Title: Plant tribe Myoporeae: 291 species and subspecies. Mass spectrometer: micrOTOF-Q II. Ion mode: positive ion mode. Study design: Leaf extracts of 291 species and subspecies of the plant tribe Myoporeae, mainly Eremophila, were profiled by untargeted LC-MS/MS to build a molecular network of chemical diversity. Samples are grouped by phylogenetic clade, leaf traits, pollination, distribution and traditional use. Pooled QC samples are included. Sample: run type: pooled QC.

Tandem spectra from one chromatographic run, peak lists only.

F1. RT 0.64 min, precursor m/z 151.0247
66.019 29
67.023 7
68.982 100
69.982 11
70.978 19
82.014 24
86.991 26
87.992 6
96.988 11
97.987 5
100.023 4
100.042 4
105.000 7
106.005 3
110.007 51
111.009 5
112.004 6
128.020 23
129.017 4
130.018 4

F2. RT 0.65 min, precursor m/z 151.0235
66.019 25
67.018 3
68.016 3
68.981 100
69.981 12
70.979 9
82.013 27
83.015 4
84.014 2
86.992 30
87.992 4
88.992 2
96.988 10
97.992 2
100.023 4
105.002 5
110.009 48
111.010 7
112.007 5
128.019 30
129.019 4
130.016 5
146.025 2

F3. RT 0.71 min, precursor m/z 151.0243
66.018 19
67.022 3
68.014 4
68.981 100
69.983 11
70.980 10
82.014 17
83.013 5
84.012 3
86.992 24
87.992 3
88.989 3
96.988 10
105.004 3
110.009 44
111.010 7
112.009 5
128.018 23
129.018 3
146.027 2

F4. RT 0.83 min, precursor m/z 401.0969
203.046 20
205.066 100
219.085 78
221.101 16
227.988 16
370.894 14

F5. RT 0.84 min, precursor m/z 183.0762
61.028 13
65.039 6
69.033 100
70.036 7
71.050 10
79.052 7
81.027 12
83.048 25
84.050 6
85.028 37
87.049 11
91.053 11
104.105 14
108.039 6
111.044 9
123.045 6
136.078 9

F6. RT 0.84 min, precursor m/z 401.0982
134.059 11
203.050 31
205.068 100
217.067 20
219.049 16
219.082 33
221.041 27
237.110 11
239.048 17
399.136 14

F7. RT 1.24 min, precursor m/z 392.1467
85.026 12
121.077 10
145.054 9
149.059 100
150.061 14
159.038 7
167.071 26
177.011 7
177.053 68
178.058 7
195.068 96
196.069 12
212.102 5
213.075 7

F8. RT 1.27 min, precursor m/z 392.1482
85.028 6
91.054 5
105.075 5
121.064 9
149.059 100
150.071 5
153.055 5
159.041 6
167.071 24
168.076 5
177.054 66
178.067 8
179.067 6
195.064 77
195.161 5
196.065 8
213.082 6
295.784 5

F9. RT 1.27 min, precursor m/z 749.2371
149.064 13
163.063 8
167.069 18
177.051 7
195.066 100
196.072 14
213.072 79
214.071 13
232.074 6
357.111 6
357.145 8
375.166 6

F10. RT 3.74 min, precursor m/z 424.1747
93.069 10
95.046 5
116.048 2
121.067 5
139.072 6
149.060 33
167.069 100
168.075 10
209.147 3
330.173 2

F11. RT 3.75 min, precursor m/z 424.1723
93.068 14
95.049 8
95.087 3
121.066 9
139.077 4
149.058 41
150.062 8
167.070 100
168.075 13
169.077 4

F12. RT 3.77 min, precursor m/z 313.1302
61.033 5
69.032 26
73.039 6
79.055 7
81.034 19
85.028 100
86.029 5
87.045 5
91.042 7
97.029 31
98.033 5
99.040 28
109.030 11
121.061 9
127.040 29
145.050 29
147.080 5
149.059 6
167.068 10
183.070 6
215.105 8
233.205 5
279.136 7

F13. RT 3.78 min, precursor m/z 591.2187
85.028 37
97.026 7
99.041 2
109.028 5
115.035 3
127.041 15
145.050 91
146.052 8
163.061 100
164.069 5
289.082 4
296.107 5
297.111 3
325.006 3
325.112 22
326.117 5
327.117 2

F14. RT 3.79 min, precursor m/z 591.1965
69.035 3
73.024 5
85.028 35
86.028 3
87.042 3
91.039 3
97.029 7
109.029 4
127.040 11
128.042 2
145.049 96
145.135 4
146.055 4
163.060 100
164.062 6
278.096 3
289.083 3
296.119 9
325.109 17
325.209 2
326.113 3
458.169 3

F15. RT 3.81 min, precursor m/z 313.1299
61.029 5
69.032 12
71.048 4
79.052 5
81.036 6
83.047 3
85.029 100
87.044 3
88.058 3
91.043 5
97.028 16
99.044 11
107.049 8
109.029 7
111.041 3
116.051 6
121.064 3
127.039 15
139.074 5
145.048 20
147.071 3
153.063 4
163.063 5
187.112 4
215.103 6

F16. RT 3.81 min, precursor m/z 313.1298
69.034 8
73.026 9
79.050 4
81.031 12
85.027 100
86.032 7
87.046 6
91.041 7
97.029 20
97.063 4
98.032 5
99.042 6
105.033 4
107.052 14
109.028 11
115.039 5
116.055 7
127.040 37
145.049 27
149.055 9
163.070 4
164.090 4
174.123 3
185.090 4
215.101 7
233.111 4
261.108 5

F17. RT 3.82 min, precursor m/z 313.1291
61.032 4
69.033 17
71.050 5
73.032 5
81.031 11
85.028 100
86.030 7
87.050 8
91.039 7
97.030 29
98.027 4
99.043 9
107.048 10
109.034 4
110.989 4
111.042 8
115.036 8
116.047 13
127.038 38
139.072 4
145.051 30
146.071 5
163.073 5
171.116 4
187.106 5
215.106 4
233.120 10
243.157 5

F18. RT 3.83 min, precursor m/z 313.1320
69.033 17
73.027 7
81.031 15
85.029 100
86.035 7
87.045 4
91.036 13
93.067 4
97.027 24
99.044 9
107.051 9
107.091 6
109.030 12
116.050 14
127.040 26
142.073 5
145.050 22
149.066 8
159.080 4
215.962 4
216.154 5
250.161 5
251.137 4
261.096 5

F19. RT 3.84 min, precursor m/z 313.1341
61.025 4
69.032 9
73.026 5
81.036 7
83.008 4
85.029 100
86.035 7
87.044 5
91.037 5
97.027 26
99.040 7
107.051 6
107.088 8
109.027 9
111.043 4
115.037 8
116.055 6
123.076 6
127.039 22
139.078 7
145.051 15
163.080 4
171.083 4
187.113 7
261.121 5

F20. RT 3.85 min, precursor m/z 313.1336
61.029 4
69.034 6
73.030 6
81.033 10
85.028 100
86.034 7
87.043 11
91.036 7
93.070 3
97.028 21
107.048 6
107.080 4
109.031 8
116.050 8
121.081 4
127.042 13
139.073 9
145.048 27
146.071 3
149.055 3
158.068 4
165.064 3
165.104 3
167.064 4
215.112 6
216.102 3
219.091 3
233.108 7

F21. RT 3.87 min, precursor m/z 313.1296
69.032 9
71.048 5
79.052 5
81.033 12
85.028 100
87.044 7
91.038 11
97.029 40
98.054 4
99.042 8
107.052 9
109.028 10
111.037 5
115.039 5
116.052 7
119.065 5
121.063 10
127.041 26
128.033 4
130.067 4
145.048 35
187.111 4
197.126 4
201.004 4
215.122 5
233.115 6
244.102 4
279.119 4

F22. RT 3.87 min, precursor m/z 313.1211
61.027 5
69.034 19
81.033 10
85.029 100
87.044 4
91.039 13
92.038 4
97.028 34
98.031 5
99.041 11
107.050 8
109.030 9
115.039 4
116.049 17
121.067 4
127.039 33
134.009 6
145.051 23
149.058 5
173.120 4
199.066 5
215.100 5
233.133 5

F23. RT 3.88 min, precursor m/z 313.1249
61.031 6
69.034 13
70.044 4
71.055 5
73.030 6
81.036 8
85.028 100
87.042 10
91.039 9
97.027 39
99.047 5
107.049 11
109.027 7
111.053 4
115.036 3
116.051 6
121.063 9
127.043 18
139.079 6
145.050 24
148.037 4
233.106 4

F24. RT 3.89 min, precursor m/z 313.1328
61.028 6
69.034 11
71.042 4
73.031 7
79.055 5
81.031 5
85.028 100
86.030 5
91.039 14
93.069 4
97.028 23
99.044 5
101.059 5
107.052 12
108.059 5
109.025 5
111.047 4
115.033 4
116.049 12
121.068 4
127.039 24
135.080 4
145.050 24
149.059 5
163.065 7
167.072 4
215.105 7
243.104 5

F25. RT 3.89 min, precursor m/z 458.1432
69.032 5
73.028 6
81.032 6
85.027 81
86.032 6
91.040 12
97.029 6
107.053 5
109.026 10
127.039 28
134.066 5
144.062 6
145.048 100
146.053 8
158.057 17
162.077 6
163.061 30
163.135 5
164.064 9
165.083 5
176.074 5
262.123 7
278.103 6
296.110 78
297.118 16
325.112 9
458.146 5

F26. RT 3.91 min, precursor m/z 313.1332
61.029 7
69.035 15
73.028 7
79.054 5
81.033 9
81.066 5
85.028 100
86.029 8
87.043 14
91.038 19
97.028 26
99.043 10
107.048 10
109.028 15
111.040 11
116.050 7
127.039 40
137.054 5
139.073 8
145.048 33
187.123 5
215.143 5
233.115 5

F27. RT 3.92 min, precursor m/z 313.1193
55.063 4
69.034 20
71.048 4
71.066 4
73.026 5
79.053 5
83.011 4
84.050 4
85.028 100
86.031 5
91.040 15
97.028 32
99.042 11
107.051 6
109.027 14
116.045 15
119.099 6
121.062 8
127.039 22
145.050 21
146.048 4
169.088 4
233.128 6
234.117 5

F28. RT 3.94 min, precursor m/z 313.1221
69.034 14
71.050 8
81.033 20
85.029 100
86.033 5
87.044 6
91.041 6
95.087 5
97.030 27
98.969 8
99.042 16
105.070 8
107.048 9
109.028 23
116.051 7
121.063 8
127.038 34
128.061 7
145.050 32
163.053 5
175.088 4
215.107 13
233.119 5
251.171 4
279.124 7

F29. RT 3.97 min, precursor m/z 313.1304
61.028 4
69.032 13
71.046 4
79.057 4
81.031 17
83.011 6
83.046 4
85.028 100
86.031 4
87.043 5
91.040 15
97.027 33
99.038 4
107.057 4
109.028 7
110.029 4
116.050 11
121.066 5
127.038 28
135.083 6
145.053 15
149.059 9
199.080 4
233.110 4
243.144 5
261.122 5

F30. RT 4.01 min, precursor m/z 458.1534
73.027 4
81.030 7
85.028 78
87.043 6
91.039 19
97.030 19
109.026 5
115.040 8
127.040 38
134.059 4
145.049 100
146.055 11
158.059 17
162.081 4
163.061 47
164.071 5
165.063 4
167.120 4
176.068 6
181.079 4
188.081 7
200.063 5
260.114 4
278.094 7
296.111 81
297.113 18
298.162 6
326.293 4

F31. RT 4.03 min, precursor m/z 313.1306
61.029 11
61.060 3
69.033 10
71.049 6
73.041 5
81.035 11
85.028 100
91.040 12
97.032 27
99.043 11
107.048 12
109.027 9
109.066 4
116.049 4
121.067 9
127.038 27
128.048 4
139.072 4
145.049 19
149.057 4
161.056 4
161.114 4
165.111 4
179.153 5
187.110 4
215.108 6
231.098 4
243.099 5

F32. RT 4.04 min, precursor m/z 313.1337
61.027 5
69.033 18
71.045 5
79.053 7
81.031 12
85.029 100
86.036 10
87.047 5
91.040 15
97.028 52
99.047 11
107.048 16
109.028 15
111.040 6
116.051 13
121.062 8
127.038 19
143.032 4
144.083 4
145.049 40
149.066 8
163.061 4
191.066 4
215.101 14
233.120 5
243.103 4
251.108 5
261.115 4

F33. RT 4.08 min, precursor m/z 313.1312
69.035 15
71.048 4
73.029 9
81.033 8
85.028 100
87.042 6
91.042 10
94.066 3
96.083 3
97.027 36
99.043 7
107.049 9
109.025 19
110.029 3
110.978 4
111.044 8
116.051 6
121.061 8
127.038 43
139.075 5
145.051 19
147.079 4
167.070 4
169.101 5
188.106 5
215.110 7
233.122 8
251.127 5

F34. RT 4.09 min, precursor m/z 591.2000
85.028 35
91.040 8
97.027 9
127.040 12
145.049 100
146.051 8
163.060 95
164.063 8
289.090 3
296.108 6
325.114 15
326.123 3
458.247 3

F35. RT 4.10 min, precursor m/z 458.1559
69.032 8
73.027 6
85.029 95
86.031 6
87.044 4
91.039 10
95.012 4
97.031 11
99.048 5
103.039 5
107.044 7
109.027 11
116.067 4
127.039 38
128.042 4
134.055 10
144.082 4
145.050 100
146.054 6
146.080 4
158.060 21
163.059 56
164.060 6
261.110 5
278.106 8
296.112 81
297.121 13
325.113 7

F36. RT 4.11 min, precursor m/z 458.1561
61.028 5
69.032 4
81.029 5
85.029 80
86.032 9
87.042 4
91.040 15
97.029 13
99.048 7
109.026 8
115.038 5
116.048 3
127.039 32
134.074 4
145.049 100
146.058 7
158.064 8
159.066 3
162.071 5
163.061 51
176.069 6
200.061 4
261.113 3
262.098 3
278.103 7
296.112 85
297.119 18
325.108 8

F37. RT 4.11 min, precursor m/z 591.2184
85.029 30
91.037 10
97.027 4
109.028 2
127.039 19
137.992 2
145.049 100
146.054 4
163.060 100
164.063 9
278.111 2
296.113 8
325.110 18
326.110 2
458.206 2

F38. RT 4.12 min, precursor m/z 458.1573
69.034 6
85.028 80
86.030 4
87.042 6
91.037 14
97.026 17
98.029 3
99.043 8
104.053 3
109.026 8
115.039 3
127.039 45
134.058 14
145.048 100
146.053 6
158.060 13
159.104 3
162.075 3
163.060 51
164.065 4
176.074 6
200.092 3
215.122 3
278.124 3
296.113 74
297.112 15
325.116 9
325.158 5

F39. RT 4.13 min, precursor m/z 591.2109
85.029 26
91.040 6
97.026 5
109.031 2
127.039 18
145.049 97
146.051 9
163.061 100
164.065 4
289.095 3
296.125 5
325.112 21
326.121 2
458.167 4

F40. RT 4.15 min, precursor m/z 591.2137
85.028 31
91.039 8
97.028 4
109.030 2
115.036 4
127.038 20
145.050 98
146.051 8
163.060 100
164.063 7
278.103 2
289.095 4
296.113 6
325.111 17
326.120 4

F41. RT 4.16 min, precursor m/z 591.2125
85.029 28
91.038 6
97.025 4
127.038 19
145.050 85
146.051 4
163.060 100
164.061 7
165.062 2
296.110 8
325.111 16
326.116 3
458.172 2

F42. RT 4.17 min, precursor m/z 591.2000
85.028 39
91.039 5
97.029 5
109.024 3
127.039 19
145.050 100
146.053 6
163.060 96
164.062 9
165.067 2
289.092 3
296.114 9
325.111 23
326.110 2

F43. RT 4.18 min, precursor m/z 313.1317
61.033 3
69.032 8
70.037 3
73.032 4
77.034 3
79.055 4
81.034 9
85.028 100
86.029 5
87.045 3
88.050 3
91.039 14
97.028 24
99.046 6
107.051 9
109.030 11
113.072 2
115.039 3
116.052 3
123.086 2
127.040 17
137.063 2
145.049 20
159.097 3
187.137 3
215.106 3
234.130 4
251.084 4

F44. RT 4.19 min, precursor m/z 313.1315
61.030 7
69.033 22
71.047 7
73.029 5
81.035 11
85.029 100
86.032 5
87.043 7
91.038 10
93.081 3
97.029 22
99.049 10
107.049 10
109.030 12
115.040 6
116.047 8
116.074 3
117.055 5
121.061 3
127.038 26
128.045 3
137.064 3
145.049 22
171.112 4
185.098 3
213.078 3
215.107 3
277.102 3

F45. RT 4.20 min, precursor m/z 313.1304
69.031 12
73.028 3
81.033 14
85.028 100
87.042 7
91.040 12
93.072 4
97.029 27
98.037 3
99.045 9
101.025 3
101.044 4
107.049 10
109.028 12
115.038 4
116.047 16
121.067 3
127.038 28
128.041 3
137.003 4
145.049 27
145.097 4
147.040 4
152.990 3
231.119 3
233.111 4

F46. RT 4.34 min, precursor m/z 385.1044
69.036 6
85.026 13
90.040 5
97.028 8
105.019 7
109.027 7
123.078 6
137.060 100
138.064 8
145.047 10
159.026 9
163.043 6
207.075 6
224.067 6

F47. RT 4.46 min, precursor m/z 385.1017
69.033 4
73.028 4
81.035 4
85.029 12
87.007 2
97.027 5
99.046 3
109.030 6
127.037 12
137.060 100
138.065 4
145.054 2
159.029 6
207.068 2
207.143 3
224.164 2
338.144 2

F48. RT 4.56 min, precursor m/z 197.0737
79.055 19
81.069 100
82.071 6
93.068 9
103.050 8
105.070 47
115.052 6
133.066 22
151.081 5

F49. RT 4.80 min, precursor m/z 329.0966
79.058 5
97.028 4
103.054 12
107.049 9
108.050 4
131.048 100
132.052 10
135.045 35
163.041 11
164.039 4
181.053 8
182.057 4
314.196 4

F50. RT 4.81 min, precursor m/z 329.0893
77.037 4
85.029 6
103.055 13
104.056 4
107.048 18
131.049 100
132.051 16
135.042 54
136.059 5
163.035 11
175.024 4
181.122 5
227.055 5
257.087 4

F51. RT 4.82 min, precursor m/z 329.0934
69.032 4
79.052 3
103.056 15
107.049 13
108.053 3
125.054 4
131.050 100
132.051 13
135.043 37
136.065 4
163.036 17
164.052 4
181.047 5
